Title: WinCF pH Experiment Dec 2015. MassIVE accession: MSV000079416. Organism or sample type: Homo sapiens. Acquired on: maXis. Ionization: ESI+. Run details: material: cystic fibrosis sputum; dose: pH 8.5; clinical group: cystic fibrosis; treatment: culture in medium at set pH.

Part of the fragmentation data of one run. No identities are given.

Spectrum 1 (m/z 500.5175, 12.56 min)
500.519 100
498.574 31
498.560 55
498.461 12
497.669 11
497.569 86
457.402 8
441.806 12
441.271 8
429.371 11
399.313 10
339.141 14
326.139 11
282.318 11
281.133 10
270.310 8
268.293 8
255.288 10
254.280 10
251.130 11
246.221 8
245.077 9
244.284 8
230.985 8
226.248 11
221.220 10
221.081 8
220.106 10
207.172 9
203.063 9
183.055 9
181.118 12
125.066 12
123.040 8
113.095 11
95.086 11

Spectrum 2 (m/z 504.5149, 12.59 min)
504.513 100
502.530 7
502.461 8
502.363 7
501.570 6
501.526 22
488.482 6
468.984 8
459.368 6
457.406 6
432.197 6
400.438 8
368.260 8
357.317 8
339.287 8
319.187 6
311.137 9
291.124 10
285.288 8
284.288 15
269.297 8
268.311 11
267.126 8
260.936 8
242.293 7
209.116 11
166.097 9
163.037 7
151.112 8
149.129 6
148.981 9
130.093 7
125.055 7
124.087 11
123.117 8
95.086 8

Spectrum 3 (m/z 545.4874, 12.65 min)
545.487 100
543.677 8
543.561 33
543.517 12
543.448 11
542.559 48
542.280 8
530.535 7
526.531 11
506.418 6
501.402 7
499.521 7
488.493 9
431.195 7
425.443 7
371.125 7
323.211 7
305.129 7
303.271 8
282.277 10
278.219 8
277.182 8
265.172 8
264.263 23
252.262 9
237.100 9
230.136 8
226.944 9
216.917 12
194.996 7
177.134 8
174.055 7
123.143 8
120.091 7
101.057 8
95.085 10

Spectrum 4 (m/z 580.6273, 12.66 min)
578.613 13
559.582 9
521.579 15
520.580 54
511.563 10
493.544 33
492.549 32
478.524 11
459.502 9
452.518 10
380.226 10
324.323 9
324.266 9
323.146 9
307.070 10
298.308 18
297.122 11
296.326 15
295.159 11
286.298 10
283.321 11
282.312 61
277.228 10
269.139 10
268.295 13
256.266 19
255.278 21
254.281 100
239.155 10
238.267 10
211.196 11
183.175 9
138.121 9
125.074 9
118.123 11
108.075 9

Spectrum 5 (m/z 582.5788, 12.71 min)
582.579 66
580.640 13
580.584 26
580.496 13
579.632 13
579.349 17
544.536 22
522.580 22
522.546 14
520.583 20
494.556 14
492.556 19
492.542 14
450.496 13
439.412 13
324.363 14
311.294 40
299.308 15
298.311 23
296.284 14
285.301 19
282.312 100
271.286 13
259.143 14
256.284 14
256.261 22
255.286 28
254.281 74
248.051 13
247.091 13
240.268 20
231.090 14
206.110 12
191.245 34
165.152 12
125.094 14

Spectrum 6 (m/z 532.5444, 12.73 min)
532.542 100
530.628 5
530.553 8
530.495 8
529.635 6
529.549 10
518.512 5
514.523 5
512.468 5
505.548 9
501.537 6
489.429 4
487.343 4
474.409 5
459.465 4
441.357 4
417.368 5
407.260 5
359.197 4
349.241 6
323.272 6
323.204 5
299.276 5
289.138 7
281.292 7
280.265 4
279.229 4
274.103 4
268.296 10
266.255 5
256.265 4
250.251 6
240.261 5
227.019 5
215.135 4
95.083 6

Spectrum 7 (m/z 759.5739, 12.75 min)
759.572 64
757.846 4
757.545 7
751.813 4
697.669 4
620.526 4
619.519 5
607.717 3
577.044 4
575.488 6
573.491 4
546.476 3
535.319 3
523.595 4
502.496 4
495.567 11
494.564 8
491.368 4
488.389 4
483.538 4
470.806 4
445.125 4
403.435 4
329.169 6
326.211 4
323.348 3
286.330 3
255.073 4
254.076 4
253.068 8
216.926 4
185.071 9
184.071 100
146.980 4
132.098 3
110.848 5

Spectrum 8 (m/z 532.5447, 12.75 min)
532.544 100
530.529 13
530.372 6
529.541 8
529.503 7
512.537 7
502.536 6
485.415 7
481.390 7
476.482 6
444.383 6
412.804 7
391.281 10
380.380 8
320.320 6
309.179 8
306.316 10
298.310 7
293.254 7
287.350 8
272.323 8
270.312 7
268.292 18
256.261 6
252.259 7
213.151 6
197.076 7
152.101 10
148.979 7
137.096 6
135.115 8
134.100 7
130.156 6
124.083 7
113.131 9
91.053 7

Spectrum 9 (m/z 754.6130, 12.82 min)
751.826 11
734.619 10
722.625 10
689.625 10
688.622 24
682.280 9
617.506 10
611.545 9
494.555 24
482.517 10
467.499 9
466.498 10
413.251 9
397.216 10
327.280 9
309.163 10
305.177 14
279.268 10
277.215 12
273.082 9
272.081 16
271.083 28
270.988 10
269.129 11
264.266 11
254.069 25
253.067 100
247.056 12
225.073 10
212.225 9
209.074 19
192.073 10
184.073 29
181.049 12
163.073 17
108.079 10

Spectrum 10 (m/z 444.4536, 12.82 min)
444.454 100
442.346 8
428.285 7
402.196 18
401.319 12
400.296 11
398.274 7
389.186 7
386.242 12
385.168 8
341.188 10
338.304 10
326.083 12
281.161 9
271.142 11
260.999 15
236.142 11
215.029 9
176.056 9
169.073 8
158.156 12
125.025 16

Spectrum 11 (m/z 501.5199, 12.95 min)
501.520 100
499.492 11
499.388 14
499.357 13
498.577 49
498.540 39
491.209 12
485.467 12
484.521 13
469.292 14
459.699 13
458.366 12
457.311 12
452.046 13
431.234 10
425.879 10
410.476 13
397.047 16
389.234 11
387.248 12
380.801 15
361.265 11
340.910 14
291.282 10
286.304 13
277.080 10
268.302 15
257.291 13
255.124 12
246.267 14
226.173 11
205.059 12
164.104 12
120.078 10
109.097 13
105.069 18

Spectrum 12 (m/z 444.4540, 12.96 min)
444.454 100
442.364 4
442.297 4
442.222 3
441.386 3
429.168 3
417.332 6
409.004 6
399.260 2
386.232 4
377.263 3
335.183 5
299.200 4
278.830 3
205.156 4
198.079 3
167.993 5
165.111 3
145.093 5
135.115 4
134.068 5

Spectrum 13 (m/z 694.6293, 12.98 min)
694.625 100
692.632 11
691.787 12
678.659 9
658.632 9
650.692 8
632.599 9
495.563 15
494.572 11
409.418 8
374.243 8
369.359 8
368.382 10
368.341 19
355.006 9
339.283 8
339.060 9
336.313 10
328.217 8
321.242 8
304.235 14
286.315 10
284.292 10
282.311 8
277.081 9
274.875 9
264.274 8
258.271 9
242.290 10
209.116 11
201.059 8
195.172 9
182.995 13
157.128 9
153.162 8
139.095 8

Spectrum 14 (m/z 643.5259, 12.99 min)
643.528 100
641.698 17
641.661 11
625.618 11
625.583 10
599.576 13
510.562 12
510.491 10
506.551 11
492.550 12
417.292 9
400.207 11
357.242 12
345.297 10
337.206 11
307.155 11
290.181 12
280.275 10
279.236 11
265.289 11
264.263 10
255.277 14
255.229 11
246.929 11
233.910 12
223.018 15
209.766 12
189.012 14
181.048 15
153.164 15
149.129 11
148.085 14
124.085 19
123.088 12
120.081 14
118.083 10

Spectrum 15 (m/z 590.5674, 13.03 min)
590.564 100
588.565 13
588.468 11
588.386 14
587.604 17
569.497 11
555.555 11
551.453 11
545.127 11
544.580 12
503.417 11
494.565 14
430.449 11
420.293 14
351.339 13
345.321 11
345.203 13
343.233 11
325.348 13
325.317 25
324.306 14
321.234 11
309.304 26
308.299 25
307.312 12
306.273 12
305.300 14
292.977 11
285.290 16
264.259 11
258.289 17
255.282 12
194.095 11
176.067 19
167.061 12
111.091 13

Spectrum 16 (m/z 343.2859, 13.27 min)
341.263 23
341.182 11
335.209 14
326.272 13
303.296 11
301.216 14
300.154 10
296.288 13
295.167 10
287.131 11
286.313 11
264.262 16
250.107 13
246.142 11
241.237 43
241.091 13
240.229 100
226.876 10
225.190 11
218.126 11
217.055 16
207.953 17
185.075 20
184.070 17
183.168 13
163.057 10
159.083 10
158.968 10
155.069 14
151.941 14
148.933 14
143.081 13
135.113 15
133.085 10
124.999 25
124.081 10

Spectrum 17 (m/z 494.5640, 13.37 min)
494.564 100
479.246 7
469.788 7
442.783 7
427.116 7
423.144 7
421.742 9
393.210 7
371.762 7
370.739 10
344.196 7
342.388 8
335.172 7
335.099 8
326.892 10
313.198 7
309.242 7
299.885 7
294.972 7
290.906 7
279.053 8
275.970 10
266.914 8
264.264 7
251.984 8
248.904 10
247.010 8
242.288 11
238.892 8
237.992 8
226.984 7
216.953 8
206.954 7
152.056 8
136.933 9
123.114 8

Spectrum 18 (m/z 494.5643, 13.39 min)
494.563 100
459.124 9
449.783 11
404.965 10
402.780 10
396.778 11
392.843 9
376.954 11
367.786 11
356.948 9
353.183 10
346.183 10
344.894 9
335.207 9
332.847 13
332.803 11
326.142 11
313.190 9
298.180 13
295.142 10
285.143 13
283.012 13
281.096 11
274.962 10
272.910 11
252.840 12
243.281 9
236.856 10
230.885 10
220.943 22
175.108 10
144.000 10
136.930 10
109.097 9
97.992 10
97.102 11

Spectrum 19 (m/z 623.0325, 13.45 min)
623.029 100
616.244 40
589.226 38
571.740 42
558.099 35
540.000 83
510.841 45
505.914 36
493.847 36
474.847 43
470.913 40
469.301 43
466.428 54
466.128 45
464.301 56
460.445 41
457.974 35
451.995 55
447.812 44
427.867 42
413.915 50
410.871 45
366.811 41
347.935 42
333.659 41
291.964 41
277.004 36
259.038 40
249.984 38
234.959 35
223.068 39
158.154 46
137.135 56
109.103 42
104.110 40
45.058 41

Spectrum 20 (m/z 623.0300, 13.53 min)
623.024 89
558.012 28
543.705 29
541.079 30
541.005 65
540.003 100
538.013 36
505.025 32
500.888 38
489.035 37
487.783 32
481.786 29
477.976 38
463.338 32
462.919 30
457.043 34
456.011 24
455.973 32
442.774 34
440.748 34
437.848 42
425.933 34
421.065 27
417.044 34
411.984 39
410.908 29
410.815 27
386.768 29
378.841 37
337.104 45
334.950 35
313.120 33
312.017 44
294.876 28
226.149 24
191.947 27

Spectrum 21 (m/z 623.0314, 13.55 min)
623.035 69
619.259 39
590.796 34
576.948 30
563.169 37
562.051 46
558.017 44
540.003 100
538.691 30
511.965 49
504.829 34
496.799 33
484.727 38
480.905 43
478.006 42
470.810 35
468.913 35
463.685 31
456.852 41
442.845 44
432.928 48
416.959 30
413.855 46
412.029 35
405.818 30
394.954 45
393.964 50
388.415 50
365.400 49
365.312 49
350.953 41
343.938 51
341.186 45
291.944 79
208.053 40
155.002 47

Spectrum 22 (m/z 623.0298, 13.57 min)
623.030 100
565.095 40
539.999 36
535.323 50
534.776 52
507.929 37
503.922 42
489.950 63
488.868 64
484.513 62
478.963 33
475.991 30
474.293 40
460.851 32
452.321 37
450.859 30
448.890 47
433.917 34
426.417 36
413.968 43
409.780 42
404.437 49
399.789 49
398.847 30
392.410 40
387.108 37
354.870 38
327.878 48
318.856 51
304.890 36
296.863 42
264.907 35
257.243 36
251.905 36
169.084 50
157.078 43
